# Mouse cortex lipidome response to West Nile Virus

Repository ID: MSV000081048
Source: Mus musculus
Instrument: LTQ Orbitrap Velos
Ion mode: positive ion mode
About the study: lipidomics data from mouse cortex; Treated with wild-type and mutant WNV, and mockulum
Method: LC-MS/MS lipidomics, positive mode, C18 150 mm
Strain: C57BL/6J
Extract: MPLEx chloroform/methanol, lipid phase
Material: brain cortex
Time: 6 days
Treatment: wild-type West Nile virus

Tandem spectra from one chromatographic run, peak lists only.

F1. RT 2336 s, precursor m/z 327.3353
133.047=36
174.942=178
239.233=49
250.924=999
253.166=91
267.053=76
281.289=175
282.214=43
309.242=280
310.283=45

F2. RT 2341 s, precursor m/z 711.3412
264.204=880
530.491=566
531.432=999
548.579=458
572.353=336
613.632=393
639.489=468
665.540=478
675.213=324
693.572=637

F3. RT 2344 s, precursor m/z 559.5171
278.147=36
280.258=114
402.407=36
416.385=84
430.505=55
507.495=51
524.471=331
525.454=64
541.569=34
542.495=999

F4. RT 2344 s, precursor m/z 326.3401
153.069=11
233.036=19
251.046=10
266.989=5
326.341=999

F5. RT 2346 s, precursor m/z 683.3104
312.226=444
386.215=587
450.510=505
499.533=455
562.670=614
609.461=414
623.463=504
640.536=503
665.513=470
666.500=999

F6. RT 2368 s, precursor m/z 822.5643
183.961=151
554.386=25
681.545=197
699.609=24
763.586=279
764.469=23
779.629=169
786.822=26
804.600=999
805.742=38

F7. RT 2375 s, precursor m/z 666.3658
215.142=35
223.051=41
271.205=69
279.114=82
335.176=99
433.152=62
453.121=89
509.184=420
565.245=123
621.309=999

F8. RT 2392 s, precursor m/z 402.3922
95.051=91
118.041=999
135.040=208
206.827=93
217.173=100
283.262=629
363.449=94
366.320=142
384.331=339
384.372=83

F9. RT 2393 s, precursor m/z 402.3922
117.957=401
283.307=281
302.270=256
304.216=162
316.113=182
321.343=304
339.381=173
357.186=149
366.408=650
384.303=999

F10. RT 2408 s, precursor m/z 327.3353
98.984=999
153.069=225
174.991=89
215.026=40
215.069=50
229.101=63
233.035=335
234.038=41
251.046=167
266.988=45

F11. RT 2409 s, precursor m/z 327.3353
174.975=91
177.132=42
197.166=30
250.948=999
253.235=38
267.072=114
281.344=242
292.307=77
309.233=356
310.320=26

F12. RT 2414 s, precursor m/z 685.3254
292.301=260
353.275=357
429.152=694
430.316=336
587.931=542
611.313=288
621.600=352
623.453=415
667.608=999
670.509=259

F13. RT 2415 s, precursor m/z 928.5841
286.907=682
287.921=114
623.551=999
647.329=37
663.586=29
664.622=44
841.558=81
883.379=27
910.605=23
928.570=372

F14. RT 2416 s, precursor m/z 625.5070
269.214=106
270.271=164
283.163=58
337.320=473
338.264=999
339.282=595
341.392=96
392.424=64
579.260=51
607.521=132

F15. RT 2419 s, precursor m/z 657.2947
246.098=518
274.046=538
292.110=999
297.116=398
383.182=293
450.350=335
483.461=285
610.255=433
638.490=879
639.368=913

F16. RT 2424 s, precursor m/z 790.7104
184.229=124
435.411=749
522.422=108
591.335=93
605.619=999
649.620=453
690.561=95
729.151=117
747.602=321
772.700=761

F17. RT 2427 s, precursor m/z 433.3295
99.067=132
127.033=822
141.072=788
275.104=999
289.110=784
293.148=499
307.172=413
320.907=760
322.918=524
416.353=155

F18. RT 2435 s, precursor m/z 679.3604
395.291=479
399.457=353
435.451=405
472.197=429
487.129=346
581.453=346
593.876=999
615.614=561
620.739=343
661.740=382

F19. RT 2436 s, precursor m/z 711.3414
264.300=497
534.191=999
612.693=562
613.646=979
626.287=606
665.506=469
666.644=656
689.407=493
692.354=471
693.190=473

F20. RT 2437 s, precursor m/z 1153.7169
553.146=502
648.492=354
782.266=555
804.243=393
869.469=649
1066.714=379
1068.737=808
1104.409=408
1135.660=999
1143.627=384

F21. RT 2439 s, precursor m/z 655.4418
351.040=106
543.191=178
547.181=114
594.821=115
597.585=104
599.308=540
611.307=111
637.707=488
638.457=314
655.448=999

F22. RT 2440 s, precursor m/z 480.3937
339.274=24
434.427=161
435.331=999
436.221=22
462.445=61
463.456=48
480.391=243

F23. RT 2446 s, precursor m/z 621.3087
147.116=93
223.051=118
271.205=177
279.114=140
335.175=98
415.178=145
433.152=468
453.121=119
509.184=167
621.302=999

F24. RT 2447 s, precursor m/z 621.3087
271.181=37
335.227=29
351.247=19
377.137=34
415.213=127
433.154=156
509.246=77
565.252=217
603.652=15
621.314=999

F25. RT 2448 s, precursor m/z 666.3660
215.143=30
223.051=49
271.205=60
279.114=105
335.176=106
433.152=73
453.121=88
509.184=406
565.246=121
621.309=999

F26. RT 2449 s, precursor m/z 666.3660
621.335=999
622.391=30
648.480=28

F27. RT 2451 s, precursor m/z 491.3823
357.224=88
402.756=89
403.445=111
427.243=104
428.359=163
445.410=103
446.406=486
463.535=178
473.362=999
474.132=211

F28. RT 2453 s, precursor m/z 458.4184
156.050=39
174.072=377
325.287=884
440.393=120
441.302=30
458.423=999

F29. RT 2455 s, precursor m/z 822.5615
184.056=110
325.065=61
368.130=211
382.100=135
386.095=159
496.402=43
586.332=999
604.346=486
766.433=271
804.593=747

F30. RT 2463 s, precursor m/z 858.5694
98.877=52
110.021=80
120.966=199
184.073=114
207.997=999
310.195=50
456.139=53
651.533=142
673.514=370
856.253=54

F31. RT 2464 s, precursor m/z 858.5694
207.956=122
509.228=58
651.597=231
673.583=999
691.514=92
760.529=117
771.584=441
800.714=36
822.750=44
840.682=142

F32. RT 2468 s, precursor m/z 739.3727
549.549=56
597.557=173
598.533=999
615.679=48
618.712=85
675.739=71
696.120=99
697.360=78
721.783=112
722.828=114

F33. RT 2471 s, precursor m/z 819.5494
578.436=57
633.426=117
634.557=999
678.669=48
690.408=54
721.618=84
760.538=63
783.700=96
801.546=202
810.430=52

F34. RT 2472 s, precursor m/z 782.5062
184.073=67
219.174=999
260.164=466
303.169=229
346.175=299

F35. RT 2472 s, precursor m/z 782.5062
219.134=47
244.041=32
260.093=339
303.135=77
346.130=341
563.317=31
564.324=999
641.550=44
764.662=49
782.502=38

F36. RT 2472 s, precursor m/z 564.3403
219.174=999
260.164=331
346.175=282

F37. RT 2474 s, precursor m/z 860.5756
642.482=285
653.602=431
675.659=999
719.675=305
762.662=390
773.627=772
775.668=310
801.595=580
817.699=433
842.510=685

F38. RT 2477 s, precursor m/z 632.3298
163.039=739
179.019=65
285.067=142
330.324=152
352.364=73
447.463=52
464.194=125
491.226=82
540.584=114
576.282=999

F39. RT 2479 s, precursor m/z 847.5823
565.204=253
633.408=205
706.495=435
724.595=997
749.747=127
770.859=233
788.447=629
804.586=999
811.668=152
829.569=404

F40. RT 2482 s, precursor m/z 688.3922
342.014=252
349.424=181
391.181=787
406.447=868
486.458=399
595.037=999
625.851=213
652.538=542
670.722=537
671.419=726

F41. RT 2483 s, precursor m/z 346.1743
159.181=23
161.014=29
217.109=180
218.242=22
260.084=999
261.230=70
328.272=21

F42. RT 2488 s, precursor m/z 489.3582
206.047=41
207.951=79
350.296=342
351.337=57
388.277=78
406.285=249
471.362=628
472.328=999
473.319=203
489.365=425

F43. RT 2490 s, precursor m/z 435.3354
98.984=999
100.988=20
154.122=531
171.149=558
208.952=77
210.949=208
212.946=60
322.915=22
418.366=21

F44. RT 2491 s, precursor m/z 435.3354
154.076=165
171.128=330
276.189=158
277.149=175
291.086=221
320.903=263
322.851=999
324.950=245
417.281=199
418.397=222

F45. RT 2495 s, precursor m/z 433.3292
127.049=534
141.092=530
149.040=78
275.098=932
289.115=999
293.218=189
307.245=174
320.916=213
322.895=166
416.349=45

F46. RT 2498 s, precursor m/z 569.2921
401.106=252
457.168=999
513.230=102

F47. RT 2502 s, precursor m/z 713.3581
474.394=365
589.499=350
615.558=528
627.634=327
650.459=999
651.444=728
657.274=771
679.639=414
694.608=611
695.526=600

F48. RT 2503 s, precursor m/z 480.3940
98.995=11
128.953=23
149.020=11
174.148=133
196.129=25
222.033=11
228.188=11
282.206=11
339.287=17
480.401=999

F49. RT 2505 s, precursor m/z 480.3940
434.311=200
435.307=999
462.417=30

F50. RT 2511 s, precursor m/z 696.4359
159.070=23
351.282=21
546.462=22
595.370=999
651.301=650
653.288=20
678.795=21

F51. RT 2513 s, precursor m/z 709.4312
355.874=257
463.336=248
583.089=351
611.590=329
624.418=257
638.536=284
645.607=251
686.850=206
690.639=999
691.723=934

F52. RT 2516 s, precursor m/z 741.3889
437.306=130
568.534=123
599.507=336
678.162=410
681.490=999
682.871=219
696.663=187
697.491=166
722.658=312
723.498=163

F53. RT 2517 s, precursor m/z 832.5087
183.992=219
647.549=999
691.631=82
709.505=44
734.604=108
745.481=180
772.691=48
773.645=55
789.471=47
814.522=64

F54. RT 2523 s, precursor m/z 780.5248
282.189=109
392.313=83
440.346=62
597.440=57
621.595=82
639.552=999
682.560=111
720.741=63
737.610=228
762.603=342

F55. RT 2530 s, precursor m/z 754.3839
115.045=57
184.073=999
185.076=137
318.027=62
341.302=62
558.540=66

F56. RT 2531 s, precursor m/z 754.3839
184.059=281
612.663=196
633.735=257
655.679=999
656.605=334
661.619=202
693.385=321
695.688=405
735.565=416
736.476=286

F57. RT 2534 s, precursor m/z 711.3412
297.142=86
347.280=99
388.244=107
580.427=99
590.805=103
612.658=266
613.565=165
652.543=84
692.908=176
694.406=999

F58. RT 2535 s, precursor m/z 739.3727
347.299=230
375.115=509
598.496=559
640.606=240
675.605=335
680.562=999
694.016=372
702.597=265
720.602=234
721.562=833

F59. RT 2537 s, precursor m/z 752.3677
184.064=336
393.328=178
478.918=188
496.427=313
497.440=347
610.598=344
653.653=999
657.720=210
733.563=645
734.529=187

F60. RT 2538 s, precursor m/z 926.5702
124.937=333
142.948=215
283.019=203
286.989=209
509.202=999
510.203=179
511.217=718
666.516=158
737.510=79
839.454=921

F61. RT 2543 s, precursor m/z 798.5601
184.033=190
186.049=22
496.432=41
505.394=21
739.573=87
755.337=31
780.562=999
781.376=27

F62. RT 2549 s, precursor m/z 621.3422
225.067=132
229.098=90
239.082=116
281.129=34
285.160=18
337.192=69
415.178=246
433.152=41
509.184=21
621.348=999

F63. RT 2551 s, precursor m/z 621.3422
161.088=47
224.994=163
229.079=89
239.062=162
281.100=55
337.243=152
351.280=44
415.185=999
433.114=55
565.300=283

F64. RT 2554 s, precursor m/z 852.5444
183.975=999
510.370=41
666.583=48
667.578=879
747.641=36
754.637=57
765.454=298
767.429=53
793.511=79
834.662=276

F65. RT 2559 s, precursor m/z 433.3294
127.036=365
141.038=411
149.014=111
275.083=999
289.116=706
293.285=104
307.214=90
318.884=83
320.885=600
322.911=520

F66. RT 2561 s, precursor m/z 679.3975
312.174=276
409.271=218
533.329=532
594.717=349
604.879=508
619.622=221
621.547=999
633.514=276
635.036=214
637.623=233

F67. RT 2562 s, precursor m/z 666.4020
223.051=66
227.200=112
271.204=81
279.114=95
335.176=93
433.152=92
453.120=100
509.184=455
565.245=94
621.308=999

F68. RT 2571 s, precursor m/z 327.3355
98.984=999
109.101=59
153.069=99
174.992=190
215.070=64
228.095=47
229.102=51
233.036=180
251.048=66
266.986=68

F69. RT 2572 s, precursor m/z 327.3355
175.084=53
250.942=999
263.154=59
267.117=51
280.223=73
281.214=67
285.054=39
299.156=38
309.303=235
310.285=43

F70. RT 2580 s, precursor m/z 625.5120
201.205=229
239.187=211
313.275=398
314.278=999
315.198=311
319.331=228
341.319=403
345.269=305
367.653=231
369.339=221

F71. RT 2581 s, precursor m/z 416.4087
193.104=376
207.159=140
266.311=210
274.785=223
279.060=999
329.097=175
335.415=335
361.158=357
397.452=256
398.397=247

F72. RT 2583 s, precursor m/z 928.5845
91.054=24
95.085=34
109.101=22
131.085=27
268.979=28
286.989=999
287.993=153
305.000=43
313.273=52
623.501=309

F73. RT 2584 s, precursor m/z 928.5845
286.912=611
287.900=65
623.508=999
624.497=22
663.469=41
664.485=57
671.375=26
883.609=40
910.651=20

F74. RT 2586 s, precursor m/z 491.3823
213.157=221
347.210=168
406.309=261
431.690=186
447.388=221
449.662=167
459.339=222
464.188=181
473.368=999
474.318=382

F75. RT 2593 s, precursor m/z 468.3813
309.161=480
311.084=130
329.174=585
365.204=999
367.220=657
423.145=255
450.514=102
451.289=40
452.200=28
468.377=208

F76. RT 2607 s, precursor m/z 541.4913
201.025=150
216.849=114
368.431=110
411.499=182
478.445=157
481.327=149
496.531=340
505.274=142
523.424=931
524.418=999

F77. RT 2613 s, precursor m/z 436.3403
98.984=999
149.023=250
154.122=435
155.126=196
171.149=380
172.153=204
172.168=53
210.950=140
212.944=71
324.231=61

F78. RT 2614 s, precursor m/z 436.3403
171.102=42
172.102=26
322.915=134
323.897=39
324.945=164
326.017=24
391.238=999
394.388=22
418.264=40
419.302=80

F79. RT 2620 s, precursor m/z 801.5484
313.199=64
551.013=44
562.617=45
689.504=69
701.778=70
742.558=492
745.520=59
774.445=36
789.866=54
801.557=999

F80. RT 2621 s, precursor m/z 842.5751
524.453=132
603.578=197
622.472=549
648.483=197
657.624=194
662.616=434
783.601=115
806.645=100
824.626=999
825.559=112

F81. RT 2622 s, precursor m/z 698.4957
207.042=238
222.094=196
315.341=210
515.268=223
583.406=206
600.628=591
632.942=250
638.536=403
639.755=999
681.694=392

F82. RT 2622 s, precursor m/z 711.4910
119.085=174
250.252=104
251.256=100
252.258=49
262.252=834
263.255=999
264.258=360
280.263=86
281.266=118
282.271=38

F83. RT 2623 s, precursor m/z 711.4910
262.306=279
263.251=235
264.262=218
528.587=176
529.660=384
530.654=999
531.540=434
547.577=317
548.593=672
549.512=188

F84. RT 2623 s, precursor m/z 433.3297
98.984=999
149.023=172
170.096=84
208.069=260
208.953=166
210.950=216
212.947=32
292.298=65
350.241=474
416.288=431

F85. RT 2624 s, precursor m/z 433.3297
170.102=92
208.018=130
210.942=106
275.141=85
318.950=64
320.887=999
322.882=565
350.249=340
415.245=70
416.297=726

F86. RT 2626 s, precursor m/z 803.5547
219.101=628
220.049=578
221.144=141
618.562=51
662.455=84
705.467=63
730.514=214
760.562=88
785.436=245
786.449=999

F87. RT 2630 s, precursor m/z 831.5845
120.966=245
164.008=89
207.997=999
209.001=74
219.174=212
220.177=112
624.505=164
646.487=313
672.503=356
690.516=74

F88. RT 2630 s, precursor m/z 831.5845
207.981=157
624.517=219
645.604=78
646.567=999
690.542=45
733.576=119
744.386=539
770.654=60
775.333=38
813.543=928

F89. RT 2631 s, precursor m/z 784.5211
184.073=999
203.142=58
219.173=282
220.177=147
260.164=49
261.170=31
346.173=43
347.178=37
437.339=39
686.424=141

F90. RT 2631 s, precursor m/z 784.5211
184.072=999
219.129=89
437.383=176
506.340=82
566.424=90
686.589=280
726.053=87
766.843=99
768.296=134
769.638=194

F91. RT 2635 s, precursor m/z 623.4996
169.008=103
171.033=106
185.047=96
211.060=101
213.074=90
239.132=186
311.233=94
313.237=999
367.245=228
623.507=681

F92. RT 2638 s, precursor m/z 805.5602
152.006=315
219.174=224
241.156=225
370.173=999
588.339=622

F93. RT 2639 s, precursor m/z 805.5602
241.105=80
370.132=508
588.348=999
787.671=46

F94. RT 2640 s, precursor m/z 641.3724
195.028=869
283.213=124
341.303=237
517.597=538
577.625=221
578.607=999
579.337=138
596.492=227
623.595=349
624.440=501

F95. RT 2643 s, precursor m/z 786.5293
184.044=999
385.263=71
437.270=81
520.387=105
629.265=60
646.587=182
650.549=84
662.354=197
715.750=70
743.818=71

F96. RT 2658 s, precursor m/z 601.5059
203.120=27
204.185=35
241.304=33
269.267=69
270.258=59
271.176=46
313.245=559
314.245=999
315.280=545
344.316=31

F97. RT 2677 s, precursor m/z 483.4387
209.091=41
375.425=104
392.479=41
393.335=84
409.689=120
410.381=302
411.435=373
428.303=112
463.554=52
465.489=999

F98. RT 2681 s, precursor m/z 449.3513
142.139=686
143.114=190
289.118=577
290.182=804
291.219=999
308.133=336
309.190=510
377.405=92
404.406=81
431.392=217

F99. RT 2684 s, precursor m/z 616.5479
264.201=946
283.196=186
331.253=171
335.264=100
476.192=163
553.206=125
571.430=110
598.592=255
600.346=67
616.542=999

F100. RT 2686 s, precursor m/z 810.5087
184.128=297
529.555=221
581.383=176
612.736=158
625.788=272
648.726=241
669.548=999
712.485=956
723.734=197
792.842=174
